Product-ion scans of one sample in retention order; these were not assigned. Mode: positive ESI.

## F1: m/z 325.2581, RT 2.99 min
84.078:10 88.112:100 100.115:5 102.088:5 121.099:8 125.135:8 157.092:7 160.956:4 181.063:9 183.118:5 190.161:5 196.150:10 208.171:43 223.103:16 224.141:11 226.170:5 238.157:46 242.186:27 266.179:20 291.271:6 307.266:9 308.244:9 308.262:26 308.306:22

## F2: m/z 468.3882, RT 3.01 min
89.061:9 133.086:8 177.114:7 195.118:2 239.145:3 283.174:47 408.200:7 433.381:3 451.360:16 468.386:100

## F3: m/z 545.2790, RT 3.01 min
183.040:14 229.002:31 379.107:11 435.169:100 545.278:45

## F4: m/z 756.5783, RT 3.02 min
88.112:1 117.093:3 175.135:7 184.073:3 199.167:11 233.175:3 291.216:1 315.251:1 329.238:1 373.297:2 412.257:2 465.345:1 696.388:4 696.472:5 696.525:2 739.549:9 756.580:100

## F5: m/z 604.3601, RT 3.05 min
59.063:9 74.098:17 88.116:13 119.087:7 177.067:5 299.147:4 391.189:9 427.298:7 439.196:8 440.210:29 484.159:11 484.187:21 531.265:30 544.214:6 545.269:8 546.331:20 569.392:9 587.313:51 587.331:71 604.368:100

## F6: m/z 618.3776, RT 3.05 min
88.078:2 88.113:29 498.197:2 531.272:5 559.140:1 559.167:7 618.371:100

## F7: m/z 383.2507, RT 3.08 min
323.225:100 383.254:44

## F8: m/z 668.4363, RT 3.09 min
309.211:21 310.215:23 323.224:51 324.230:47 383.244:5 384.248:7 607.499:8 608.498:100

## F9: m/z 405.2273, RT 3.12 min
59.062:1 89.061:1 179.102:1 253.261:1 322.181:3 323.226:3 327.289:13 345.212:4 345.224:4 345.296:9 387.226:2 405.229:100

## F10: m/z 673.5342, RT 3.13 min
329.243:100 367.282:19 389.262:6 613.503:6 673.533:66

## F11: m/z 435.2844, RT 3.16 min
57.070:1 59.062:1 69.068:1 81.078:1 109.004:4 109.099:1 127.016:9 165.031:11 181.948:1 183.040:1 223.139:1 233.157:1 234.160:2 253.243:1 309.207:1 342.052:1 352.165:2 354.320:3 364.316:1 375.282:1 375.341:1 400.313:1 400.330:4 417.350:7 418.220:1 418.339:7 435.287:100

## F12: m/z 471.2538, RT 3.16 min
166.038:1 323.221:2 327.287:3 328.291:14 411.253:1 413.270:2 436.289:14 454.232:1 454.303:5 471.255:100

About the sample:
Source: Rattus norvegicus
Sex: Female
Time: 106 week of age
Method: RP LC-QTOF
Strain: high responder to training (HRT)
Treatment: 8 weeks exercise training
Material: plasma
Data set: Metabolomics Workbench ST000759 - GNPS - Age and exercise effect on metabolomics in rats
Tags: Metabolomics Workbench, ST000759, MS analysis
